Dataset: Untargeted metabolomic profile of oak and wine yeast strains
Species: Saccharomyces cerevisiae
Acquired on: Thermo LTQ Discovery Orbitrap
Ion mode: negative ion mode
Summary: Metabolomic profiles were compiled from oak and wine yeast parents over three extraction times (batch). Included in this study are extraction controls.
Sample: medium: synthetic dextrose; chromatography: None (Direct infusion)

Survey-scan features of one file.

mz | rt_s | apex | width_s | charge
81.641 | 9 | 2.9e4 | 3 | -
232.883 | 10 | 2.4e6 | 9 | -
655.257 | 10 | 3.0e5 | 2 | -
78.959 | 10 | 1.3e5 | 14 | -
332.847 | 10 | 5.5e4 | 6 | -
163.901 | 10 | 6.1e4 | 6 | -
506.726 | 10 | 5.8e4 | 3 | -
679.545 | 10 | 5.6e4 | 8 | -
496.044 | 10 | 2.7e4 | 5 | -
655.812 | 11 | 2.0e5 | 2 | -
504.729 | 11 | 1.2e5 | 6 | -
163.927 | 11 | 7.4e4 | 5 | -
72.839 | 11 | 7.0e4 | 10 | -
655.757 | 11 | 4.6e5 | 4 | -
655.732 | 11 | 4.4e5 | 4 | -
655.829 | 11 | 3.5e5 | 3 | -
163.931 | 11 | 1.1e5 | 2 | -
163.949 | 11 | 9.4e4 | 3 | -
72.864 | 11 | 7.4e4 | 3 | -
163.957 | 11 | 6.2e4 | 6 | -
178.963 | 11 | 4.3e4 | 12 | -
299.259 | 11 | 4.1e4 | 6 | -
656.067 | 12 | 2.2e5 | 4 | -
450.902 | 12 | 1.8e5 | 7 | -
655.999 | 12 | 1.4e5 | 5 | -
370.804 | 12 | 8.2e4 | 8 | -
216.919 | 12 | 4.9e4 | 12 | -
116.072 | 12 | 4.1e4 | 10 | -
310.012 | 12 | 3.7e4 | 4 | -
96.960 | 12 | 9.1e6 | 2 | -
194.937 | 12 | 7.0e5 | 6 | -
655.308 | 12 | 3.0e5 | 5 | -
314.979 | 12 | 2.5e5 | 14 | -
655.031 | 12 | 2.3e5 | 2 | 3
495.042 | 12 | 2.1e5 | 11 | -
654.978 | 12 | 1.2e5 | 3 | -
254.958 | 12 | 1.1e5 | 7 | -
131.035 | 12 | 7.8e4 | 4 | -
434.928 | 12 | 5.3e4 | 8 | -
180.060 | 12 | 4.6e4 | 15 | -
390.788 | 12 | 3.9e4 | 5 | -
71.014 | 12 | 2.4e5 | 18 | -
655.129 | 12 | 2.3e5 | 4 | -
654.858 | 12 | 1.5e5 | 2 | -
163.809 | 12 | 7.6e4 | 6 | -
72.813 | 12 | 6.1e4 | 8 | -
72.789 | 12 | 4.9e4 | 8 | -
88.041 | 12 | 2.8e4 | 3 | -
163.841 | 13 | 9.6e4 | 7 | -
272.056 | 13 | 6.6e4 | 4 | -
319.924 | 13 | 3.7e4 | 2 | -
96.960 | 13 | 6.5e6 | 3 | -
277.023 | 13 | 5.7e5 | 5 | -
655.497 | 13 | 4.8e5 | 5 | -
277.033 | 13 | 4.4e5 | 7 | -
655.604 | 13 | 3.3e5 | 3 | -
232.893 | 13 | 3.1e5 | 9 | -
146.046 | 13 | 3.1e5 | 13 | -
655.656 | 13 | 3.0e5 | 5 | -
134.916 | 13 | 1.8e5 | 15 | -
224.948 | 13 | 1.5e5 | 11 | -
270.839 | 13 | 1.3e5 | 7 | -
143.035 | 13 | 1.2e5 | 16 | -
163.887 | 13 | 9.2e4 | 2 | -
163.913 | 13 | 7.4e4 | 3 | -
406.763 | 13 | 7.3e4 | 5 | -
72.842 | 13 | 6.7e4 | 2 | -
785.933 | 13 | 5.2e4 | 25 | -
280.985 | 13 | 5.1e4 | 12 | -
299.005 | 13 | 4.9e4 | 11 | -
281.969 | 13 | 4.6e4 | 3 | -
270.849 | 13 | 4.3e4 | 8 | -
156.991 | 14 | 9.5e4 | 10 | -
654.932 | 14 | 7.2e4 | 2 | -
532.997 | 14 | 4.7e4 | 6 | -
114.028 | 14 | 4.0e4 | 11 | -
145.062 | 14 | 3.2e5 | 15 | -
655.560 | 14 | 1.9e5 | 4 | 3
206.937 | 14 | 1.0e5 | 11 | -
655.941 | 14 | 9.4e4 | 4 | -
656.167 | 14 | 8.2e4 | 3 | -
163.883 | 14 | 7.6e4 | 7 | -
72.865 | 14 | 4.1e4 | 3 | -
236.056 | 14 | 3.5e4 | 5 | -
174.089 | 15 | 9.9e4 | 9 | -
325.125 | 15 | 9.8e4 | 6 | -
163.795 | 15 | 9.3e4 | 6 | -
163.781 | 15 | 7.7e4 | 4 | -
72.820 | 15 | 7.5e4 | 4 | -
163.869 | 15 | 7.5e4 | 10 | -
72.799 | 15 | 6.7e4 | 6 | -
132.030 | 15 | 6.0e4 | 8 | -
308.795 | 15 | 4.1e4 | 4 | -
280.995 | 15 | 4.1e4 | 6 | -
254.865 | 15 | 3.5e4 | 11 | -
115.040 | 15 | 3.2e4 | 5 | -
354.152 | 15 | 2.9e4 | 4 | -
163.835 | 15 | 9.6e4 | 5 | -
163.837 | 15 | 8.4e4 | 7 | -
72.811 | 15 | 4.9e4 | 4 | -
334.925 | 15 | 3.6e4 | 6 | -
102.028 | 15 | 3.4e4 | 7 | -
196.434 | 15 | 2.7e4 | 6 | -
359.119 | 16 | 2.5e5 | 8 | 1
655.096 | 16 | 2.4e5 | 7 | -
655.141 | 16 | 2.2e5 | 6 | -
163.817 | 16 | 9.6e4 | 6 | -
168.991 | 16 | 9.6e4 | 7 | -
326.552 | 16 | 8.1e4 | 11 | -
293.179 | 16 | 7.1e4 | 6 | -
72.794 | 16 | 4.0e4 | 5 | -
308.198 | 16 | 3.0e4 | 3 | -
217.012 | 16 | 1.1e5 | 10 | -
72.791 | 16 | 6.8e4 | 8 | -
397.075 | 16 | 6.8e4 | 6 | -
163.799 | 16 | 6.3e4 | 4 | -
163.791 | 16 | 6.0e4 | 9 | -
163.778 | 16 | 5.9e4 | 9 | -
72.778 | 16 | 5.7e4 | 2 | -
72.787 | 16 | 5.0e4 | 6 | -
72.784 | 16 | 4.8e4 | 8 | -
72.807 | 16 | 4.8e4 | 4 | -
224.957 | 16 | 3.7e4 | 3 | -
72.776 | 16 | 3.5e4 | 6 | -
655.058 | 17 | 3.8e5 | 2 | -
654.712 | 17 | 9.7e4 | 3 | -
163.763 | 17 | 8.7e4 | 7 | -
72.785 | 17 | 6.6e4 | 4 | -
163.756 | 17 | 6.4e4 | 6 | -
163.741 | 17 | 6.3e4 | 8 | -
326.596 | 17 | 5.3e4 | 6 | -
244.893 | 17 | 4.8e4 | 10 | -
326.538 | 17 | 4.4e4 | 3 | -
72.775 | 17 | 4.3e4 | 3 | -
72.759 | 17 | 3.7e4 | 3 | -
367.105 | 17 | 3.1e5 | 9 | 1
654.973 | 17 | 2.3e5 | 2 | 3
232.902 | 17 | 6.8e4 | 4 | -
314.989 | 17 | 6.7e4 | 7 | -
72.803 | 17 | 5.4e4 | 8 | -
183.018 | 17 | 5.2e4 | 6 | -
163.766 | 17 | 4.9e4 | 8 | -
163.760 | 17 | 4.4e4 | 4 | -
206.947 | 17 | 2.5e4 | 4 | -
655.483 | 18 | 2.0e5 | 5 | -
194.947 | 18 | 8.9e4 | 9 | -
352.935 | 18 | 7.8e4 | 8 | -
196.532 | 18 | 2.1e4 | 3 | -
655.160 | 18 | 4.8e5 | 6 | -
655.879 | 18 | 1.4e5 | 4 | -
158.970 | 18 | 9.1e4 | 12 | -
163.774 | 18 | 8.6e4 | 3 | -
366.109 | 18 | 8.0e4 | 8 | -
115.077 | 18 | 3.8e4 | 7 | -
307.084 | 18 | 3.3e4 | 8 | -
655.923 | 19 | 3.5e5 | 4 | -
163.802 | 19 | 7.8e4 | 8 | -
72.865 | 19 | 5.7e4 | 3 | -
254.968 | 19 | 5.1e4 | 5 | -
72.853 | 19 | 4.7e4 | 9 | -
97.030 | 19 | 4.1e4 | 17 | -
72.885 | 19 | 3.9e4 | 4 | -
655.203 | 19 | 3.3e5 | 4 | -
655.234 | 19 | 3.2e5 | 3 | -
184.002 | 19 | 5.7e4 | 12 | -
72.796 | 19 | 5.1e4 | 9 | -
104.044 | 19 | 5.0e4 | 7 | -
247.063 | 19 | 3.9e4 | 6 | -
196.436 | 19 | 3.3e4 | 4 | -
655.374 | 20 | 4.2e5 | 3 | -
163.850 | 20 | 1.6e5 | 2 | -
159.007 | 20 | 1.4e5 | 14 | -
198.905 | 20 | 1.2e5 | 14 | -
163.840 | 20 | 8.2e4 | 5 | -
72.837 | 20 | 7.8e4 | 5 | -
72.826 | 20 | 7.2e4 | 15 | -
232.929 | 20 | 4.6e4 | 6 | -
93.035 | 20 | 3.2e4 | 4 | -
655.453 | 20 | 3.8e5 | 9 | -
163.933 | 20 | 1.0e5 | 4 | -
72.857 | 20 | 4.7e4 | 18 | -
139.017 | 20 | 3.3e4 | 5 | -
655.763 | 21 | 3.4e5 | 4 | -
115.017 | 21 | 1.2e5 | 16 | -
220.887 | 21 | 9.5e4 | 12 | -
72.849 | 21 | 6.3e4 | 20 | -
72.861 | 21 | 5.3e4 | 15 | -
190.882 | 21 | 4.3e4 | 10 | -
72.879 | 21 | 4.0e4 | 8 | -
72.892 | 21 | 2.8e4 | 4 | -
655.709 | 21 | 3.7e5 | 3 | -
655.891 | 21 | 2.6e5 | 2 | -
163.911 | 21 | 8.3e4 | 6 | -
163.943 | 21 | 7.5e4 | 6 | -
72.861 | 21 | 6.6e4 | 4 | -
72.849 | 21 | 6.4e4 | 8 | -
163.994 | 21 | 6.4e4 | 4 | -
72.870 | 21 | 6.2e4 | 4 | -
72.853 | 21 | 5.1e4 | 8 | -
72.871 | 21 | 4.0e4 | 8 | -
